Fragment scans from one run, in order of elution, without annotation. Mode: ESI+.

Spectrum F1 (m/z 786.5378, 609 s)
| m/z | rel. int. |
|---|---|
| 184.0734 | 93 |
| 185.0772 | 8 |
| 203.0533 | 3 |
| 505.3331 | 4 |
| 659.6007 | 3 |
| 784.5833 | 9 |
| 786.5368 | 100 |

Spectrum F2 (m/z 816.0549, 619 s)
| m/z | rel. int. |
|---|---|
| 117.0926 | 2 |
| 175.1337 | 2 |
| 184.0760 | 3 |
| 203.0536 | 3 |
| 215.1486 | 3 |
| 337.1043 | 3 |
| 389.2517 | 5 |
| 447.3030 | 4 |
| 505.3344 | 3 |
| 563.3710 | 3 |
| 621.4073 | 4 |
| 631.5614 | 2 |
| 679.4708 | 4 |
| 737.5021 | 2 |
| 795.5436 | 3 |
| 814.5524 | 11 |
| 816.0596 | 100 |

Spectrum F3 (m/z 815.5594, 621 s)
| m/z | rel. int. |
|---|---|
| 117.0925 | 4 |
| 157.1040 | 2 |
| 184.0741 | 3 |
| 203.0494 | 2 |
| 389.2523 | 2 |
| 447.2984 | 4 |
| 448.2960 | 2 |
| 505.3363 | 3 |
| 506.3340 | 2 |
| 563.3750 | 3 |
| 621.4147 | 2 |
| 631.5742 | 2 |
| 679.4619 | 3 |
| 689.6391 | 2 |
| 795.5455 | 3 |
| 813.5540 | 2 |
| 815.5591 | 100 |

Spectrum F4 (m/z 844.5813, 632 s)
| m/z | rel. int. |
|---|---|
| 117.0931 | 2 |
| 157.1022 | 4 |
| 186.1221 | 5 |
| 203.0539 | 2 |
| 273.1859 | 3 |
| 284.8180 | 2 |
| 365.1056 | 2 |
| 447.2976 | 4 |
| 505.3452 | 2 |
| 563.3757 | 4 |
| 564.3823 | 2 |
| 617.5044 | 2 |
| 621.4224 | 3 |
| 679.4656 | 3 |
| 737.5016 | 3 |
| 795.5477 | 3 |
| 844.5800 | 100 |

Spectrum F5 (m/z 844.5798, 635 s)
| m/z | rel. int. |
|---|---|
| 117.0922 | 3 |
| 175.1289 | 2 |
| 186.1221 | 3 |
| 365.1076 | 3 |
| 447.3018 | 2 |
| 563.3704 | 2 |
| 621.4114 | 3 |
| 675.5466 | 2 |
| 679.4583 | 4 |
| 737.5009 | 2 |
| 795.5328 | 2 |
| 844.5793 | 100 |

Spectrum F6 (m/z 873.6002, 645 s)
| m/z | rel. int. |
|---|---|
| 117.0915 | 4 |
| 184.0756 | 13 |
| 190.9023 | 8 |
| 203.0539 | 4 |
| 365.1102 | 2 |
| 447.2979 | 5 |
| 505.3325 | 4 |
| 563.3788 | 4 |
| 621.4167 | 3 |
| 679.4503 | 3 |
| 737.4894 | 4 |
| 795.5419 | 3 |
| 870.5536 | 3 |
| 873.6028 | 100 |

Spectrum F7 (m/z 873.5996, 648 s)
| m/z | rel. int. |
|---|---|
| 117.0922 | 4 |
| 157.1220 | 3 |
| 184.0733 | 14 |
| 186.1230 | 5 |
| 190.9039 | 10 |
| 203.0517 | 5 |
| 215.1442 | 3 |
| 365.1082 | 7 |
| 366.1127 | 3 |
| 389.2502 | 3 |
| 447.2881 | 3 |
| 506.3381 | 3 |
| 563.3944 | 4 |
| 594.2715 | 3 |
| 621.4078 | 3 |
| 679.4638 | 5 |
| 870.6899 | 3 |
| 873.5991 | 100 |

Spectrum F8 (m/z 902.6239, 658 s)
| m/z | rel. int. |
|---|---|
| 99.0823 | 3 |
| 117.0899 | 3 |
| 175.1341 | 3 |
| 186.1243 | 5 |
| 389.2510 | 3 |
| 447.2839 | 2 |
| 505.3412 | 4 |
| 563.3788 | 3 |
| 621.4148 | 3 |
| 679.4645 | 5 |
| 737.5046 | 3 |
| 738.4990 | 2 |
| 795.5458 | 3 |
| 902.6219 | 100 |

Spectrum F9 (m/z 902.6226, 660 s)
| m/z | rel. int. |
|---|---|
| 117.0904 | 3 |
| 175.1306 | 3 |
| 186.1246 | 3 |
| 190.9038 | 3 |
| 203.0586 | 2 |
| 365.1027 | 4 |
| 447.3014 | 5 |
| 505.3321 | 3 |
| 564.3780 | 3 |
| 679.4620 | 3 |
| 737.5112 | 6 |
| 902.6232 | 100 |

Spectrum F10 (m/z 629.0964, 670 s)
| m/z | rel. int. |
|---|---|
| 117.0913 | 5 |
| 190.9003 | 5 |
| 233.1860 | 4 |
| 351.2296 | 4 |
| 365.1051 | 6 |
| 380.2453 | 5 |
| 380.7475 | 4 |
| 389.2499 | 4 |
| 409.2704 | 4 |
| 447.2947 | 8 |
| 505.3381 | 4 |
| 554.3767 | 3 |
| 629.0936 | 100 |

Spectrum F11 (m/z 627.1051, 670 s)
| m/z | rel. int. |
|---|---|
| 117.0928 | 11 |
| 190.9064 | 18 |
| 342.2160 | 14 |
| 365.1038 | 10 |
| 371.2435 | 11 |
| 389.2523 | 11 |
| 447.2878 | 11 |
| 505.3458 | 13 |
| 623.0269 | 11 |
| 624.0350 | 100 |
| 625.0341 | 17 |
| 625.3962 | 12 |

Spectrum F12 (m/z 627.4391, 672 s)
| m/z | rel. int. |
|---|---|
| 117.0889 | 20 |
| 175.1347 | 17 |
| 313.1994 | 19 |
| 365.0980 | 18 |
| 380.2409 | 26 |
| 389.2539 | 26 |
| 438.2935 | 17 |
| 447.2918 | 33 |
| 467.3050 | 18 |
| 496.3206 | 18 |
| 505.3348 | 19 |
| 525.3618 | 20 |
| 560.0273 | 16 |
| 563.3817 | 19 |
| 624.0322 | 100 |
| 625.0325 | 16 |

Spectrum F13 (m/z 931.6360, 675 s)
| m/z | rel. int. |
|---|---|
| 117.0914 | 5 |
| 248.8634 | 3 |
| 365.0945 | 4 |
| 533.3255 | 4 |
| 591.3687 | 3 |
| 622.4247 | 3 |
| 649.4165 | 3 |
| 737.5007 | 5 |
| 765.4996 | 3 |
| 766.5069 | 3 |
| 911.7125 | 3 |
| 929.1594 | 4 |
| 929.6547 | 3 |
| 931.6358 | 100 |

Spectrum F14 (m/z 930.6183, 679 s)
| m/z | rel. int. |
|---|---|
| 81.0309 | 4 |
| 87.0434 | 7 |
| 99.0797 | 4 |
| 157.1239 | 3 |
| 200.1234 | 3 |
| 248.8585 | 3 |
| 365.1017 | 3 |
| 417.2376 | 3 |
| 475.2910 | 5 |
| 533.3311 | 5 |
| 591.3761 | 4 |
| 649.4005 | 5 |
| 707.4506 | 4 |
| 765.4940 | 6 |
| 881.5792 | 4 |
| 928.1484 | 3 |
| 930.6141 | 100 |

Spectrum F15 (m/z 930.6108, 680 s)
| m/z | rel. int. |
|---|---|
| 87.0440 | 5 |
| 99.0801 | 4 |
| 190.9026 | 4 |
| 200.1219 | 8 |
| 365.1096 | 4 |
| 417.2379 | 4 |
| 475.2835 | 6 |
| 708.4641 | 4 |
| 765.4902 | 4 |
| 930.6183 | 100 |

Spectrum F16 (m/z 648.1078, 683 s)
| m/z | rel. int. |
|---|---|
| 337.1105 | 7 |
| 365.0901 | 4 |
| 365.1198 | 4 |
| 389.2490 | 4 |
| 409.2642 | 5 |
| 447.2947 | 4 |
| 505.3312 | 6 |
| 554.3735 | 3 |
| 563.3830 | 3 |
| 648.1069 | 100 |

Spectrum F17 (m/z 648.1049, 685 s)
| m/z | rel. int. |
|---|---|
| 157.1209 | 3 |
| 203.0524 | 3 |
| 365.1043 | 3 |
| 380.2440 | 2 |
| 380.7495 | 3 |
| 389.2545 | 2 |
| 409.2638 | 4 |
| 438.2934 | 3 |
| 438.7897 | 3 |
| 447.2923 | 3 |
| 496.3369 | 2 |
| 563.3726 | 2 |
| 648.1068 | 100 |

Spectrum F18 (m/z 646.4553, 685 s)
| m/z | rel. int. |
|---|---|
| 117.0919 | 72 |
| 157.1228 | 47 |
| 215.1436 | 68 |
| 365.1074 | 64 |
| 389.2498 | 61 |
| 409.2703 | 84 |
| 438.2819 | 58 |
| 438.7868 | 58 |
| 447.2775 | 60 |
| 467.8164 | 62 |
| 496.3336 | 67 |
| 505.3406 | 100 |
| 563.3786 | 54 |
| 583.3876 | 59 |
| 621.4214 | 66 |

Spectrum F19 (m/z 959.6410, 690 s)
| m/z | rel. int. |
|---|---|
| 99.0796 | 7 |
| 117.0885 | 5 |
| 200.1180 | 4 |
| 215.1620 | 4 |
| 229.1438 | 4 |
| 258.1587 | 4 |
| 359.2095 | 4 |
| 417.2437 | 5 |
| 475.2897 | 6 |
| 591.3691 | 5 |
| 707.4526 | 7 |
| 765.4937 | 4 |
| 823.5527 | 4 |
| 957.1495 | 4 |
| 957.6703 | 8 |
| 959.6375 | 100 |

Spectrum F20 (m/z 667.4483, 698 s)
| m/z | rel. int. |
|---|---|
| 129.9883 | 3 |
| 365.1108 | 6 |
| 390.2539 | 4 |
| 423.7713 | 3 |
| 496.8343 | 4 |
| 563.3681 | 5 |
| 621.4154 | 4 |
| 651.7787 | 5 |
| 667.4476 | 100 |

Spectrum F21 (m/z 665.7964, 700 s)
| m/z | rel. int. |
|---|---|
| 117.0925 | 45 |
| 136.0630 | 53 |
| 186.1231 | 51 |
| 365.1074 | 43 |
| 389.2540 | 100 |
| 417.2500 | 49 |
| 438.2815 | 65 |
| 447.3013 | 51 |
| 467.3065 | 43 |
| 475.2867 | 48 |
| 496.3280 | 69 |
| 533.3271 | 42 |
| 563.3718 | 53 |
| 591.3635 | 73 |
| 649.4145 | 52 |
| 651.4343 | 45 |
| 652.4476 | 51 |

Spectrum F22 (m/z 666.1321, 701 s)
| m/z | rel. int. |
|---|---|
| 117.0897 | 57 |
| 184.8883 | 28 |
| 365.1028 | 65 |
| 389.2576 | 55 |
| 409.2650 | 49 |
| 409.7701 | 33 |
| 438.7962 | 45 |
| 447.2891 | 49 |
| 467.8115 | 29 |
| 475.2872 | 50 |
| 496.3358 | 29 |
| 505.3329 | 60 |
| 525.3464 | 29 |
| 563.3824 | 39 |
| 591.3723 | 31 |
| 651.4277 | 36 |
| 651.7661 | 100 |
| 663.4650 | 28 |

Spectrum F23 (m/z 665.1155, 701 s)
| m/z | rel. int. |
|---|---|
| 136.0638 | 59 |
| 175.1337 | 50 |
| 365.1068 | 100 |
| 380.2469 | 40 |
| 409.2697 | 54 |
| 438.2874 | 46 |
| 447.2883 | 55 |
| 452.2871 | 57 |
| 467.3063 | 45 |
| 496.3268 | 43 |
| 505.3433 | 45 |
| 539.8521 | 39 |
| 563.3820 | 64 |
| 603.4099 | 36 |
| 621.4238 | 45 |
| 649.4106 | 42 |
| 651.4344 | 62 |
| 651.7671 | 42 |

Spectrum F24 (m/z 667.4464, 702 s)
| m/z | rel. int. |
|---|---|
| 87.0423 | 3 |
| 226.9538 | 2 |
| 331.2073 | 2 |
| 365.1067 | 4 |
| 365.2283 | 3 |
| 380.2435 | 3 |
| 409.2758 | 3 |
| 438.2828 | 3 |
| 447.2964 | 2 |
| 467.3075 | 2 |
| 481.3035 | 3 |
| 496.3346 | 3 |
| 505.3325 | 3 |
| 591.3701 | 2 |
| 651.4409 | 5 |
| 651.7697 | 3 |
| 652.0939 | 3 |
| 667.4504 | 100 |

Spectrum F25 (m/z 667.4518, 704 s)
| m/z | rel. int. |
|---|---|
| 158.9659 | 2 |
| 175.1341 | 2 |
| 313.1997 | 2 |
| 365.1074 | 4 |
| 371.2349 | 2 |
| 380.2464 | 2 |
| 389.2505 | 2 |
| 409.2697 | 3 |
| 417.2452 | 2 |
| 438.2846 | 2 |
| 438.7922 | 2 |
| 447.2909 | 3 |
| 467.3097 | 4 |
| 496.3276 | 2 |
| 525.3486 | 2 |
| 651.4315 | 3 |
| 651.7511 | 2 |
| 667.4525 | 100 |

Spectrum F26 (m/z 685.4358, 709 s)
| m/z | rel. int. |
|---|---|
| 685.4363 | 100 |

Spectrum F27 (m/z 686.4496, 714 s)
| m/z | rel. int. |
|---|---|
| 46.9204 | 3 |
| 365.2230 | 3 |
| 389.2542 | 3 |
| 417.2481 | 5 |
| 423.2664 | 4 |
| 452.2740 | 4 |
| 475.2879 | 3 |
| 481.3037 | 5 |
| 510.3147 | 4 |
| 649.4158 | 4 |
| 670.7881 | 5 |
| 671.1046 | 4 |
| 671.4445 | 4 |
| 671.7917 | 3 |
| 683.4363 | 3 |
| 686.4512 | 100 |

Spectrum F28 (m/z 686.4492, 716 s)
| m/z | rel. int. |
|---|---|
| 216.9245 | 3 |
| 394.2465 | 3 |
| 417.2408 | 4 |
| 423.2588 | 4 |
| 447.2920 | 3 |
| 452.2849 | 3 |
| 475.2907 | 4 |
| 481.3067 | 5 |
| 481.8116 | 3 |
| 533.3334 | 4 |
| 591.3660 | 3 |
| 667.7899 | 3 |
| 670.7899 | 7 |
| 671.1143 | 6 |
| 671.4448 | 3 |
| 683.4421 | 3 |
| 684.4391 | 2 |
| 686.4507 | 100 |

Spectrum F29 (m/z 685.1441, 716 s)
| m/z | rel. int. |
|---|---|
| 226.9532 | 57 |
| 365.1024 | 54 |
| 394.2426 | 75 |
| 417.2554 | 54 |
| 438.2893 | 74 |
| 447.2948 | 82 |
| 452.2896 | 100 |
| 452.8027 | 54 |
| 467.3059 | 73 |
| 475.2829 | 82 |
| 533.3380 | 90 |
| 539.3445 | 78 |
| 591.3661 | 62 |
| 670.7753 | 86 |
| 671.1073 | 83 |
| 671.4464 | 54 |
| 679.4463 | 61 |
| 683.4283 | 57 |

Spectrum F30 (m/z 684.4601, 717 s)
| m/z | rel. int. |
|---|---|
| 380.2480 | 30 |
| 394.2450 | 47 |
| 394.7454 | 32 |
| 438.2944 | 28 |
| 438.7882 | 37 |
| 452.2794 | 40 |
| 475.2881 | 60 |
| 476.2911 | 30 |
| 533.3307 | 29 |
| 539.3572 | 29 |
| 568.3619 | 34 |
| 649.4048 | 56 |
| 650.4066 | 38 |
| 670.7814 | 44 |
| 671.1154 | 100 |
| 681.4623 | 29 |

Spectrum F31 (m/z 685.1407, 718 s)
| m/z | rel. int. |
|---|---|
| 186.1233 | 45 |
| 409.7680 | 72 |
| 417.2491 | 52 |
| 438.2891 | 50 |
| 447.2995 | 46 |
| 496.3358 | 57 |
| 539.8442 | 45 |
| 559.4957 | 60 |
| 670.7823 | 87 |
| 671.1118 | 55 |
| 671.4382 | 59 |
| 679.4619 | 79 |
| 683.4388 | 100 |

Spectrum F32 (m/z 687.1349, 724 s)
| m/z | rel. int. |
|---|---|
| 380.2525 | 3 |
| 389.2547 | 3 |
| 409.2678 | 4 |
| 438.2818 | 4 |
| 438.7884 | 3 |
| 447.2896 | 4 |
| 481.3092 | 2 |
| 621.4083 | 3 |
| 679.4619 | 3 |
| 685.4321 | 11 |
| 687.1350 | 100 |

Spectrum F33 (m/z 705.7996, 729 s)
| m/z | rel. int. |
|---|---|
| 190.8983 | 4 |
| 226.9533 | 4 |
| 365.1134 | 4 |
| 365.7277 | 3 |
| 394.2373 | 4 |
| 423.2681 | 5 |
| 452.2820 | 4 |
| 510.3282 | 8 |
| 533.3253 | 5 |
| 539.3428 | 3 |
| 591.3696 | 4 |
| 686.4536 | 4 |
| 687.1284 | 4 |
| 690.1315 | 6 |
| 690.4580 | 4 |
| 690.8018 | 5 |
| 691.1235 | 4 |
| 705.8010 | 100 |

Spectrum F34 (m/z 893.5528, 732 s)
| m/z | rel. int. |
|---|---|
| 539.2410 | 100 |
| 540.2444 | 38 |
| 541.2452 | 8 |
| 583.2307 | 6 |
| 614.2502 | 3 |
| 615.2570 | 35 |
| 616.2513 | 10 |
| 893.5570 | 40 |

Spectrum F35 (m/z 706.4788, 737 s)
| m/z | rel. int. |
|---|---|
| 215.1471 | 3 |
| 226.9536 | 4 |
| 365.1058 | 5 |
| 366.1108 | 3 |
| 380.2421 | 3 |
| 389.2549 | 3 |
| 409.2639 | 4 |
| 496.3331 | 4 |
| 690.1317 | 5 |
| 690.4544 | 4 |
| 692.6685 | 4 |
| 706.4810 | 100 |

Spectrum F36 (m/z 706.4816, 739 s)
| m/z | rel. int. |
|---|---|
| 203.0582 | 4 |
| 226.9521 | 3 |
| 365.1190 | 3 |
| 409.2683 | 3 |
| 438.2894 | 3 |
| 496.3404 | 3 |
| 706.4816 | 100 |

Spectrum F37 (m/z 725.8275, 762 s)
| m/z | rel. int. |
|---|---|
| 148.9984 | 12 |
| 409.2636 | 4 |
| 467.3051 | 4 |
| 686.4371 | 8 |
| 725.8276 | 100 |

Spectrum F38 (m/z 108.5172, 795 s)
| m/z | rel. int. |
|---|---|
| 57.9370 | 61 |
| 72.9373 | 30 |
| 87.0034 | 20 |
| 88.0058 | 37 |
| 90.9464 | 43 |
| 97.0105 | 78 |
| 99.9490 | 100 |
| 101.9501 | 25 |

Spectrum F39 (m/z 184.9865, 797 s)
| m/z | rel. int. |
|---|---|
| 55.9368 | 7 |
| 56.9446 | 7 |
| 57.9366 | 6 |
| 97.9682 | 63 |
| 98.9678 | 6 |
| 113.9640 | 68 |
| 115.9793 | 15 |
| 116.9716 | 100 |
| 117.9777 | 25 |
| 118.9420 | 26 |
| 118.9671 | 33 |
| 119.9745 | 7 |
| 126.9670 | 19 |
| 128.9376 | 5 |
| 131.9741 | 45 |
| 136.9533 | 24 |
| 141.9577 | 7 |
| 159.9696 | 9 |

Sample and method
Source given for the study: food metagenome
Instrument: maXis
Sample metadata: material: papaya salad; method: dilution 1x; extract: ethanol; treatment: raw
Dataset: GFOP - Food - Plate16 fruit/veg
Keywords: Global FoodOmics, GFOP, food, fruit, vegetable, metabolome
